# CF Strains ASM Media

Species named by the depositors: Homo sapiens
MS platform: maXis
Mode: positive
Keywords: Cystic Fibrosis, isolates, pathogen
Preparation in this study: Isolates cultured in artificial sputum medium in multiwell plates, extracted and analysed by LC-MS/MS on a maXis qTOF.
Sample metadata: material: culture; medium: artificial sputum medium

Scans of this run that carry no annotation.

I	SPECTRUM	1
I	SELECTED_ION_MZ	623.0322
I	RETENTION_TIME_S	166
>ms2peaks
105.982   24; 138.058   20; 144.068   24; 195.157   20; 208.964   28
247.933   20; 250.906   21; 270.975   20; 289.927   20; 304.019   26
306.979   26; 309.964   20; 331.953   21; 351.953   39; 353.959   20
360.077   20; 393.966   48; 395.023   21; 413.976   53; 415.979   21
455.997   24; 457.987   37; 475.981   28; 477.993   55; 540.005   65
554.179   21; 558.009   54; 623.029   100
$$$$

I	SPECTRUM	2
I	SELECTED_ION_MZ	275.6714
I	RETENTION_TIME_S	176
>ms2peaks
78.036   93; 84.080   54; 85.062   44; 86.095   89; 95.059   40
98.059   41; 108.090   41; 110.062   41; 111.091   42; 112.085   43
115.087   78; 123.048   42; 129.101   68; 134.970   48; 136.076   47
144.118   42; 146.059   42; 158.093   53; 159.075   46; 159.092   42
164.985   44; 165.136   63; 175.116   85; 202.085   45; 211.115   44
239.150   100; 240.142   45; 257.162   67
$$$$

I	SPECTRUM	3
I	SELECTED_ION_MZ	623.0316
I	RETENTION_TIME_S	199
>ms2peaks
164.922   13; 180.909   12; 211.030   13; 215.127   12; 226.977   15
244.135   15; 258.910   13; 259.092   13; 272.938   13; 285.026   14
337.998   14; 342.111   12; 364.914   15; 393.970   19; 413.985   20
448.819   12; 455.985   15; 457.962   14; 457.970   13; 467.192   14
477.995   29; 492.171   13; 494.030   14; 540.006   46; 541.017   18
558.013   23; 621.297   13; 623.035   100
$$$$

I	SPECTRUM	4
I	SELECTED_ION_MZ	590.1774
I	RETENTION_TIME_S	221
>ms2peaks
117.052   6; 160.039   9; 165.054   6; 166.980   6; 182.025   18
184.027   6; 201.117   5; 211.145   6; 213.064   29; 214.064   6
221.121   6; 241.067   15; 244.082   6; 263.091   6; 269.191   5
278.115   6; 294.120   46; 295.121   11; 298.076   8; 313.164   6
318.040   5; 325.181   5; 328.105   6; 372.099   100; 373.102   43
374.093   10; 413.127   5; 433.224   5
$$$$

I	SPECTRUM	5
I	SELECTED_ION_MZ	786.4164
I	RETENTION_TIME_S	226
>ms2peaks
87.041   11; 120.078   11; 129.100   10; 159.065   11; 173.090   12
182.055   10; 231.100   12; 237.124   13; 240.161   11; 241.067   31
243.122   12; 259.118   11; 267.137   11; 346.989   10; 354.962   11
452.114   11; 536.498   11; 539.200   10; 546.188   14; 568.605   10
580.082   13; 582.420   12; 610.621   10; 615.908   12; 616.130   13
645.560   10; 765.464   13; 786.418   100
$$$$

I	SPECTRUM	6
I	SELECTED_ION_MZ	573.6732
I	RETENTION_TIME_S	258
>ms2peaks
89.058   30; 113.056   11; 131.067   20; 133.085   100; 133.115   13
135.075   20; 141.091   17; 155.071   27; 168.107   12; 177.113   49
196.125   12; 199.093   23; 212.160   11; 221.139   36; 227.100   12
233.133   11; 239.153   20; 241.110   11; 243.126   15; 283.180   12
287.145   16; 371.226   14; 374.205   14; 408.951   11; 415.248   19
481.257   16; 547.325   13; 569.306   18
$$$$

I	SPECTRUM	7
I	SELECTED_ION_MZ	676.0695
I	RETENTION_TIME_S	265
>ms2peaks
87.047   19; 89.061   20; 124.077   19; 125.058   18; 133.086   100
160.089   17; 166.093   18; 177.113   50; 188.116   19; 195.132   19
221.142   44; 232.148   17; 283.174   33; 339.216   18; 371.236   26
372.223   17; 395.047   19; 403.755   17; 437.230   17; 458.196   19
464.251   18; 470.308   21; 481.271   18; 489.269   20; 503.300   22
548.355   17; 591.341   17; 657.346   19
$$$$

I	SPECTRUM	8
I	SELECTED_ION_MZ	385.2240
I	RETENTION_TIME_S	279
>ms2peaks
84.084   13; 102.090   10; 120.078   7; 123.081   7; 139.070   8
143.089   12; 145.047   10; 157.094   8; 159.063   8; 179.067   8
181.047   31; 191.022   9; 199.064   9; 212.818   9; 227.136   7
241.067   100; 241.138   17; 242.072   9; 243.077   7; 245.121   7
252.088   7; 262.131   9; 270.131   8; 271.151   9; 299.165   7
311.218   8; 326.193   7; 367.257   9
$$$$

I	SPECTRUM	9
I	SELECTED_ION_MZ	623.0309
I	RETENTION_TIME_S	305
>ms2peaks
86.059   24; 157.090   30; 159.067   27; 166.006   26; 180.992   30
230.975   26; 245.940   42; 248.970   49; 283.003   26; 290.008   26
290.928   29; 323.220   27; 329.966   31; 333.954   26; 353.959   32
393.968   30; 405.142   27; 407.167   26; 408.080   40; 413.974   29
414.954   50; 416.025   29; 455.997   32; 457.987   26; 475.985   35
477.993   63; 540.005   100; 623.031   90
$$$$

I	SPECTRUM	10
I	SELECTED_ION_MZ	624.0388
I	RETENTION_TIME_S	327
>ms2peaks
245.950   4; 247.145   4; 333.961   7; 336.972   4; 354.943   4
372.176   5; 393.971   13; 409.205   4; 413.968   4; 418.766   5
422.938   4; 424.964   4; 440.295   4; 455.979   7; 475.993   11
504.905   4; 507.163   4; 540.005   13; 542.010   4; 558.026   7
559.031   4; 560.023   6; 621.371   7; 621.416   4; 622.031   100
622.152   4; 622.334   4; 624.033   4
$$$$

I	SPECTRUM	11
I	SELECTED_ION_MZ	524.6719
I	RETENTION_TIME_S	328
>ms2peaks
106.068   12; 114.039   31; 160.042   100; 161.046   13; 162.042   13
213.154   14; 251.155   14; 259.073   15; 260.075   14; 263.127   15
265.130   14; 278.845   14; 285.030   12; 309.184   15; 324.912   13
324.998   14; 333.094   12; 350.880   13; 364.143   16; 366.233   17
390.206   13; 394.162   13; 413.018   12; 438.178   13; 444.861   14
467.153   12; 468.934   16; 469.174   15
$$$$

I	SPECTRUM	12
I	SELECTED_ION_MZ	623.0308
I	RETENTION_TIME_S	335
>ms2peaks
88.877   18; 106.050   13; 148.094   15; 161.021   16; 228.901   18
232.187   17; 248.982   20; 250.909   14; 252.941   17; 287.946   14
306.916   16; 311.179   18; 351.958   24; 352.943   16; 398.836   14
399.226   14; 415.974   24; 434.814   17; 448.057   20; 455.998   28
457.982   22; 475.995   19; 477.991   21; 540.012   100; 540.118   16
558.013   31; 621.420   19; 623.031   87
$$$$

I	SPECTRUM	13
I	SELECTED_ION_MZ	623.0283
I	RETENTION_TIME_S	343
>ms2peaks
140.068   30; 165.939   27; 175.033   33; 229.196   25; 241.085   26
264.922   39; 289.942   34; 290.919   35; 321.250   26; 333.126   22
349.972   25; 391.978   23; 393.921   22; 415.966   29; 431.979   22
475.920   22; 477.997   69; 478.090   27; 493.994   24; 495.121   27
524.225   26; 532.225   36; 540.004   89; 541.015   24; 559.085   23
563.596   23; 621.413   40; 623.028   100
$$$$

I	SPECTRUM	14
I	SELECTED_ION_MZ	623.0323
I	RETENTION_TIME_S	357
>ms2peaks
145.995   21; 192.054   29; 207.980   31; 209.119   28; 216.099   22
227.142   21; 231.100   25; 247.949   24; 260.823   21; 283.926   21
299.265   23; 353.958   21; 367.157   22; 378.000   24; 393.890   24
393.973   59; 446.182   28; 453.205   36; 462.080   22; 475.996   51
477.990   29; 478.980   42; 518.022   22; 540.004   100; 541.013   36
558.021   45; 567.904   25; 623.028   57
$$$$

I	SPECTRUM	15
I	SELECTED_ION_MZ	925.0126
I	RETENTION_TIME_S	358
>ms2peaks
120.078   7; 129.103   4; 155.012   5; 241.076   5; 279.154   5
301.000   5; 302.167   5; 338.199   5; 431.236   5; 453.184   7
469.273   4; 487.288   5; 524.990   7; 554.783   5; 574.760   5
581.744   5; 629.000   5; 642.986   5; 648.644   5; 678.003   5
762.041   5; 789.975   5; 879.657   6; 888.422   7; 922.008   100
922.105   6; 923.013   32; 925.012   10
$$$$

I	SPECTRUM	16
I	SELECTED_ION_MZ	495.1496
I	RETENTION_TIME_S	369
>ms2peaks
135.003   6; 175.112   7; 176.995   9; 177.093   10; 185.007   8
202.113   7; 205.077   7; 247.161   5; 253.140   7; 304.112   8
314.213   5; 332.930   7; 339.894   4; 368.729   9; 368.965   10
401.099   10; 420.794   6; 435.793   6; 437.194   100; 437.285   15
437.849   4; 438.198   27; 439.198   8; 443.232   4; 461.017   14
$$$$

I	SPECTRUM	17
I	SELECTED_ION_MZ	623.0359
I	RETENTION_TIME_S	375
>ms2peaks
135.000   22; 142.063   27; 153.073   22; 251.152   27; 263.194   21
269.948   25; 274.135   23; 287.947   20; 324.148   30; 331.962   23
351.954   26; 361.100   20; 383.201   21; 393.963   25; 397.219   21
416.950   19; 455.996   19; 475.997   34; 477.986   29; 496.104   21
537.770   20; 540.001   94; 541.015   24; 558.014   51; 559.022   20
567.227   20; 615.518   29; 623.027   100
$$$$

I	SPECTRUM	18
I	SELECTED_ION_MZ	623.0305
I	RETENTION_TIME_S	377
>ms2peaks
123.112   24; 164.929   22; 210.147   23; 219.128   20; 248.979   22
254.188   20; 254.927   27; 290.980   21; 300.987   24; 318.268   25
324.153   23; 331.951   50; 333.935   27; 351.007   21; 352.953   25
362.931   29; 393.974   32; 412.986   23; 413.979   35; 415.979   20
448.247   26; 478.991   24; 502.781   26; 526.193   25; 540.004   100
541.008   21; 558.016   23; 623.033   62
$$$$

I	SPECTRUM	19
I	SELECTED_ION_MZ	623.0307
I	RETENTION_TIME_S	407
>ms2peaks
225.957   20; 238.083   22; 245.934   16; 273.188   22; 286.034   16
297.922   21; 308.702   19; 328.948   17; 347.218   17; 351.964   29
371.158   32; 374.984   17; 395.956   16; 398.035   19; 411.980   21
415.958   23; 417.985   22; 475.983   31; 477.994   29; 497.060   18
540.012   55; 540.812   17; 541.005   18; 558.018   40; 558.996   23
559.044   17; 571.752   20; 623.031   100
$$$$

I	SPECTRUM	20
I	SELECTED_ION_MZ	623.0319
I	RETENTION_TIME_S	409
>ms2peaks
168.001   21; 186.060   17; 219.025   20; 262.943   15; 277.197   16
291.004   23; 307.264   21; 324.210   15; 331.957   18; 351.961   24
354.950   22; 357.144   29; 393.972   36; 406.852   15; 412.997   20
415.976   28; 453.311   15; 455.988   29; 457.985   20; 477.991   26
487.893   17; 490.302   17; 527.114   15; 540.009   39; 543.339   16
558.025   22; 617.670   16; 623.029   100
$$$$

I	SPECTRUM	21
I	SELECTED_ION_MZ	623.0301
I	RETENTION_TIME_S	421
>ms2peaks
133.088   24; 134.018   28; 186.956   26; 187.144   23; 210.118   23
234.194   22; 243.930   22; 247.207   27; 277.215   46; 278.229   24
305.970   23; 310.994   27; 315.010   22; 318.026   22; 356.946   20
358.058   21; 379.161   22; 414.971   21; 415.972   37; 421.210   25
424.939   21; 455.988   46; 477.005   22; 477.992   38; 540.008   64
541.016   25; 594.974   22; 623.032   100
$$$$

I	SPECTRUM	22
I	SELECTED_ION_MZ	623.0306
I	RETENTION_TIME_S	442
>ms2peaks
80.951   27; 125.989   28; 135.003   62; 144.005   32; 157.045   31
165.095   33; 166.067   37; 198.078   37; 235.092   31; 242.286   58
247.933   31; 263.946   30; 280.870   35; 291.933   35; 301.153   39
302.831   27; 393.975   57; 455.984   58; 457.983   28; 474.022   35
477.988   94; 479.983   29; 503.329   30; 540.012   100; 541.011   29
558.024   76; 559.052   39; 623.030   99
$$$$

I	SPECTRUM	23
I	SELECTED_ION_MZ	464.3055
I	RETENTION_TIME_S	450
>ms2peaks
82.990   18; 111.038   17; 120.975   14; 127.035   10; 128.041   14
131.009   12; 135.000   13; 156.075   18; 171.055   11; 176.033   10
186.087   14; 188.066   17; 209.047   16; 246.988   9; 259.092   8
276.913   16; 287.916   14; 302.011   7; 324.213   16; 337.163   15
345.235   14; 377.189   16; 378.185   14; 391.199   12; 447.287   8
448.284   14; 458.093   9; 464.308   100
$$$$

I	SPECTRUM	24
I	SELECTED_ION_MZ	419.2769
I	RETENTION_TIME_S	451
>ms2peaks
111.043   6; 135.003   7; 141.051   7; 142.946   8; 171.064   10
184.801   4; 186.060   7; 188.088   8; 198.986   8; 243.133   9
264.269   14; 284.724   6; 286.953   7; 292.026   9; 293.130   5
293.172   7; 294.146   6; 308.349   12; 333.174   8; 335.190   8
336.177   6; 337.169   11; 347.177   4; 361.981   7; 366.168   7
378.368   8; 378.395   4; 419.276   100
$$$$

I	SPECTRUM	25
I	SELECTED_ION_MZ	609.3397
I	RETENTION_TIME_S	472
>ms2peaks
112.122   12; 177.125   12; 196.041   13; 251.067   11; 255.060   12
258.242   8; 258.814   10; 264.166   10; 287.145   11; 318.906   14
354.209   7; 356.127   9; 368.255   9; 424.755   13; 428.874   12
476.310   10; 482.958   13; 503.177   8; 513.120   7; 570.897   10
576.253   8; 583.193   13; 599.463   5; 601.056   7; 607.231   8
607.321   9; 607.471   7; 609.337   100
$$$$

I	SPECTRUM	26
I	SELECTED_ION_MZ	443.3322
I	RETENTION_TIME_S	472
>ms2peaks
98.901   8; 121.069   10; 134.020   5; 161.147   10; 164.931   10
164.995   11; 176.094   11; 177.130   9; 196.041   6; 199.098   10
224.963   6; 249.052   5; 258.827   11; 266.877   14; 284.087   5
318.023   9; 326.983   11; 331.188   14; 340.322   9; 341.335   6
342.328   6; 359.240   6; 370.192   9; 399.234   6; 400.235   8
443.334   100
$$$$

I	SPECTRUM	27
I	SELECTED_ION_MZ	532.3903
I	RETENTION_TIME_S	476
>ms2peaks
99.113   13; 115.073   22; 169.049   13; 174.129   13; 204.844   12
205.197   16; 241.061   17; 244.061   14; 270.863   14; 293.240   11
301.101   15; 309.023   14; 309.855   15; 318.140   13; 319.972   15
322.006   12; 329.847   14; 332.194   16; 372.809   16; 374.311   12
419.397   11; 448.020   13; 473.266   15; 491.219   13; 499.434   18
507.709   11; 530.571   12; 532.391   100
$$$$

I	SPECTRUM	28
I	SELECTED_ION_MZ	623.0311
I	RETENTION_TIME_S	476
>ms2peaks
162.077   23; 186.964   20; 190.095   24; 209.073   27; 215.063   17
246.920   17; 312.257   18; 315.871   21; 320.997   17; 331.948   21
334.273   18; 351.966   17; 375.069   29; 409.370   18; 415.968   18
455.985   20; 477.012   26; 477.990   33; 487.481   18; 494.012   20
540.008   85; 540.137   25; 550.456   22; 558.022   27; 563.861   22
620.437   19; 621.426   18; 623.026   100
$$$$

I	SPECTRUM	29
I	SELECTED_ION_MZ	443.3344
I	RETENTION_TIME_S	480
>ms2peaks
109.099   11; 135.000   10; 141.124   7; 168.133   9; 170.217   5
181.155   5; 181.967   8; 188.127   9; 259.108   9; 270.311   7
272.003   4; 272.833   10; 292.134   9; 310.279   7; 333.409   9
362.321   7; 371.176   7; 373.154   5; 389.970   6; 399.357   4
438.245   6; 441.359   7; 443.335   100
$$$$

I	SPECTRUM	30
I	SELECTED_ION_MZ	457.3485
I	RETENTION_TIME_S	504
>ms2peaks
123.116   8; 154.122   11; 164.924   15; 180.148   9; 193.196   8
230.987   10; 235.147   5; 239.108   8; 274.276   9; 281.223   15
284.295   9; 311.348   11; 317.152   13; 323.867   10; 345.154   8
348.427   7; 398.218   8; 401.262   11; 413.285   8; 455.226   5
455.409   5; 457.348   100
$$$$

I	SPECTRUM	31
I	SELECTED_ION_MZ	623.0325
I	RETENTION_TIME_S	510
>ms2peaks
50.990   43; 153.004   27; 242.842   30; 248.945   35; 289.998   40
291.225   33; 319.229   33; 352.222   50; 352.938   35; 353.267   30
368.336   30; 393.996   30; 395.959   28; 420.741   30; 455.984   30
457.315   28; 475.994   27; 477.986   59; 478.991   33; 496.042   28
500.212   39; 533.629   41; 538.008   31; 540.004   52; 558.010   44
620.391   35; 621.411   27; 623.026   100
$$$$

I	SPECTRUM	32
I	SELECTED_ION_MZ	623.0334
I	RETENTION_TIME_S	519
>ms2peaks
123.993   27; 132.099   32; 164.934   31; 178.155   31; 246.068   35
269.928   28; 292.936   28; 296.917   31; 311.288   29; 319.232   40
357.197   30; 373.961   39; 393.976   28; 435.253   27; 450.243   41
455.986   60; 459.080   27; 467.329   36; 475.991   27; 477.998   35
481.246   31; 540.007   94; 558.034   51; 563.044   29; 587.207   28
620.449   27; 621.469   42; 623.034   100
$$$$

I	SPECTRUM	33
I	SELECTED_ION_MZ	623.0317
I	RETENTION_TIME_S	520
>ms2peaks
109.103   54; 120.013   49; 155.098   86; 169.124   65; 221.192   49
248.920   46; 289.940   63; 290.005   56; 290.824   54; 295.186   63
304.230   65; 340.330   47; 347.255   45; 351.979   45; 384.174   50
393.984   69; 395.975   56; 413.979   85; 455.987   58; 456.975   49
476.000   51; 478.995   57; 504.967   50; 529.111   52; 540.005   91
558.003   82; 559.009   93; 623.040   100
$$$$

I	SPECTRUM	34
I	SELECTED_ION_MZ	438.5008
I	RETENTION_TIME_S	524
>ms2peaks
109.099   9; 115.986   5; 131.070   9; 132.982   9; 155.066   11
162.042   8; 177.162   12; 186.230   10; 203.101   8; 215.258   10
238.945   8; 239.157   6; 254.965   8; 268.298   9; 269.037   9
272.984   12; 286.313   5; 300.218   8; 327.285   6; 438.501   100
$$$$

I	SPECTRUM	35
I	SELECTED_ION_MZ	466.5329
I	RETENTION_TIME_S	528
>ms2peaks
85.099   12; 115.964   10; 138.967   8; 159.112   9; 163.152   7
166.983   8; 198.078   13; 199.115   11; 209.079   9; 214.253   8
221.142   7; 223.094   8; 239.151   7; 242.284   10; 270.317   7
279.177   7; 301.918   9; 311.193   11; 312.302   9; 324.916   7
328.328   8; 351.271   7; 412.210   7; 419.197   6; 444.312   6
459.677   7; 464.523   11; 466.533   100
$$$$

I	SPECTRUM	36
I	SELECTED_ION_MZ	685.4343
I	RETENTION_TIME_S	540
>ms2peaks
101.076   15; 175.149   12; 184.075   13; 237.160   9; 242.848   9
255.159   10; 265.253   14; 317.226   9; 335.266   9; 344.937   10
347.292   10; 369.233   9; 371.249   10; 377.325   16; 399.214   11
401.003   10; 407.133   10; 407.213   13; 432.087   13; 460.117   9
492.855   10; 511.452   9; 547.466   9; 553.370   9; 573.103   11
603.358   12; 636.511   13; 685.435   100
$$$$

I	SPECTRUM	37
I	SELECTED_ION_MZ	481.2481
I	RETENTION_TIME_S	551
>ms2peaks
87.045   9; 107.051   12; 131.089   8; 134.103   8; 184.991   14
202.113   15; 226.893   11; 228.254   7; 256.236   12; 258.290   7
271.993   12; 275.086   11; 279.213   12; 284.835   8; 340.322   10
342.151   11; 353.970   14; 365.092   16; 404.202   16; 415.141   8
423.347   7; 425.178   20; 437.209   8; 468.206   7; 481.247   100
$$$$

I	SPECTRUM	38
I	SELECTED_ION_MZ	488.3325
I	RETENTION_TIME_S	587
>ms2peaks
107.966   7; 111.962   8; 133.083   8; 166.088   9; 173.079   7
184.895   7; 188.100   9; 190.913   9; 197.045   9; 249.080   7
265.266   9; 343.815   8; 361.194   59; 362.194   10; 363.192   7
371.153   7; 382.941   7; 416.325   7; 417.253   100; 418.254   15
426.806   11; 431.141   7; 473.317   65; 473.409   7; 474.321   19
485.424   11; 486.749   8; 488.328   23
$$$$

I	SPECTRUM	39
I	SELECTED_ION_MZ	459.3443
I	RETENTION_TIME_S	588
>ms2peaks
79.053   10; 111.971   11; 121.069   8; 133.940   8; 137.108   9
141.068   8; 165.067   13; 174.019   8; 204.051   9; 299.059   8
317.286   6; 333.957   5; 347.220   9; 348.227   7; 361.830   7
380.350   7; 413.277   10; 415.279   6; 416.280   8; 425.325   5
431.356   5; 432.347   8; 441.338   12; 445.298   9; 457.269   11
457.311   8; 457.359   5; 459.344   100
$$$$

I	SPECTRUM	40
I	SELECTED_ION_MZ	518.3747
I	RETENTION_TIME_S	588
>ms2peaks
109.097   6; 130.083   6; 163.073   7; 191.017   6; 222.157   6
231.129   6; 233.194   7; 250.077   9; 254.290   7; 262.711   8
263.120   7; 270.314   7; 280.141   6; 305.133   18; 306.151   6
327.242   8; 334.164   7; 361.192   100; 362.192   17; 363.196   11
417.254   54; 418.257   12; 419.242   8; 459.352   6; 471.313   7
473.320   8; 515.361   8; 515.549   8
$$$$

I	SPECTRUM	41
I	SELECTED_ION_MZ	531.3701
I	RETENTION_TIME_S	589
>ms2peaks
176.073   7; 177.006   8; 225.802   8; 233.112   8; 242.851   7
249.066   12; 270.317   7; 305.127   17; 305.164   7; 306.140   9
343.819   7; 344.202   7; 345.155   12; 361.145   8; 361.190   100
362.194   20; 363.196   7; 373.243   7; 385.363   6; 401.234   7
413.259   9; 417.255   19; 418.259   14; 419.271   7; 473.317   24
473.400   7; 495.298   10; 529.436   9
$$$$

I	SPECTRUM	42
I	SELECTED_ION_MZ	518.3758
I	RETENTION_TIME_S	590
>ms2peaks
161.097   20; 172.115   30; 183.141   25; 185.012   27; 216.894   26
223.053   21; 238.957   23; 249.083   21; 254.975   22; 260.127   22
264.146   19; 269.236   21; 270.322   24; 305.127   21; 309.110   20
343.229   20; 360.987   21; 361.190   100; 361.250   28; 362.200   23
389.197   23; 414.263   21; 417.256   29; 480.336   19; 514.882   18
515.185   20; 515.537   18; 516.353   38
$$$$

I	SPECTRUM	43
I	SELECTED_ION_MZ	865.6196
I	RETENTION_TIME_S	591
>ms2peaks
85.099   8; 87.041   7; 89.057   7; 173.123   7; 175.130   8
177.113   9; 243.015   6; 286.875   7; 341.904   6; 354.216   8
404.801   6; 467.234   6; 468.262   7; 495.563   8; 570.312   7
658.997   7; 676.606   8; 681.636   7; 684.369   8; 704.979   7
707.055   8; 789.652   10; 808.597   12; 823.021   7; 861.654   6
862.595   6; 863.033   6; 865.622   100
$$$$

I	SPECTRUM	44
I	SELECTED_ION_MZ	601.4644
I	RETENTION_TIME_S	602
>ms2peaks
82.943   3; 109.099   5; 133.083   4; 142.894   4; 177.127   4
195.096   3; 199.129   6; 239.231   3; 247.101   4; 264.276   5
295.149   3; 329.197   3; 338.195   4; 339.190   4; 349.277   5
359.297   3; 398.293   3; 423.911   3; 468.224   3; 474.326   4
482.561   3; 553.459   4; 557.667   4; 581.653   4; 585.370   4
599.351   5; 599.421   3; 601.464   100
$$$$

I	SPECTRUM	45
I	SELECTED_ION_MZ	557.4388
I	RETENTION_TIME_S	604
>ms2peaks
139.112   4; 158.201   6; 164.929   5; 194.114   5; 205.202   4
242.845   5; 242.944   6; 251.038   5; 282.314   5; 283.943   5
284.295   4; 307.111   5; 311.288   4; 316.918   5; 361.330   5
363.161   5; 381.102   5; 428.294   4; 431.258   5; 435.428   7
468.374   5; 486.476   5; 494.577   4; 495.559   4; 511.361   5
515.308   7; 555.523   4; 557.437   100
$$$$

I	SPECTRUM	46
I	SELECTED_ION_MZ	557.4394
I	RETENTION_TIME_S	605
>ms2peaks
110.031   4; 176.055   3; 176.134   4; 177.111   4; 181.051   5
206.092   3; 223.062   3; 228.128   4; 233.076   4; 263.217   4
286.831   3; 311.299   4; 314.953   3; 388.237   3; 415.016   4
418.095   3; 419.222   3; 453.544   3; 457.294   4; 489.361   3
501.520   4; 509.587   3; 510.467   3; 513.341   3; 515.311   3
537.309   3; 552.160   3; 557.439   100
$$$$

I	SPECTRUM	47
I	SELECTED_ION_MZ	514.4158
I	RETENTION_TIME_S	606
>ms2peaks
153.982   15; 178.910   12; 184.893   24; 206.095   16; 219.128   18
256.256   12; 257.271   13; 282.879   16; 283.267   15; 291.116   14
307.108   12; 320.805   21; 344.291   15; 345.162   12; 348.980   12
381.798   16; 401.224   13; 426.793   17; 457.375   13; 469.313   17
469.360   17; 471.386   16; 511.561   19; 511.784   13; 512.391   17
512.560   14; 512.900   12; 514.416   100
$$$$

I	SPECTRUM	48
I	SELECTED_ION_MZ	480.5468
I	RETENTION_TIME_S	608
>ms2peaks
123.003   9; 130.119   10; 142.127   9; 151.153   12; 152.144   13
186.893   9; 226.250   8; 228.200   9; 228.227   12; 243.251   9
253.039   9; 254.299   9; 254.819   8; 255.225   8; 256.260   18
256.297   9; 274.279   11; 279.087   13; 282.279   10; 284.831   11
371.405   9; 392.683   10; 421.344   9; 441.308   9; 442.286   9
442.327   9; 472.508   9; 480.545   100
$$$$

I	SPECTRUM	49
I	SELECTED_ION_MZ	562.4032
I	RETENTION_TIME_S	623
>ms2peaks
84.042   6; 107.964   6; 115.075   6; 135.005   6; 149.022   6
173.131   6; 256.730   5; 281.292   16; 282.280   82; 283.280   17
283.334   5; 284.289   6; 294.879   5; 299.303   19; 307.107   9
308.114   10; 309.324   19; 310.310   100; 311.312   13; 327.337   19
363.173   29; 394.202   7; 419.238   13; 516.322   9; 559.383   6
559.511   17; 560.382   12; 560.522   10
$$$$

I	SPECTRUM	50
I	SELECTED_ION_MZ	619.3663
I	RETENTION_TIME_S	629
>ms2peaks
84.061   18; 184.891   21; 218.913   22; 222.872   21; 237.182   22
262.257   19; 289.941   21; 326.764   21; 338.342   22; 371.985   17
377.321   22; 413.968   20; 414.320   18; 425.206   18; 439.674   27
475.982   19; 477.990   28; 501.467   18; 518.458   20; 540.008   32
559.531   35; 560.520   24; 573.377   20; 615.613   20; 616.582   23
617.350   18; 617.423   24; 619.367   100
$$$$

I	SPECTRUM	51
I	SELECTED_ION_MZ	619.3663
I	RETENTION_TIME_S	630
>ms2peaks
87.043   26; 117.091   27; 185.889   26; 200.858   30; 226.989   33
227.202   30; 242.278   33; 290.926   27; 291.944   32; 307.958   26
314.023   27; 353.947   32; 354.973   29; 415.989   29; 476.011   26
477.984   32; 479.868   27; 489.305   26; 540.003   65; 547.452   27
558.089   36; 559.513   44; 560.512   61; 573.364   65; 616.590   29
617.334   60; 617.395   33; 619.373   100
$$$$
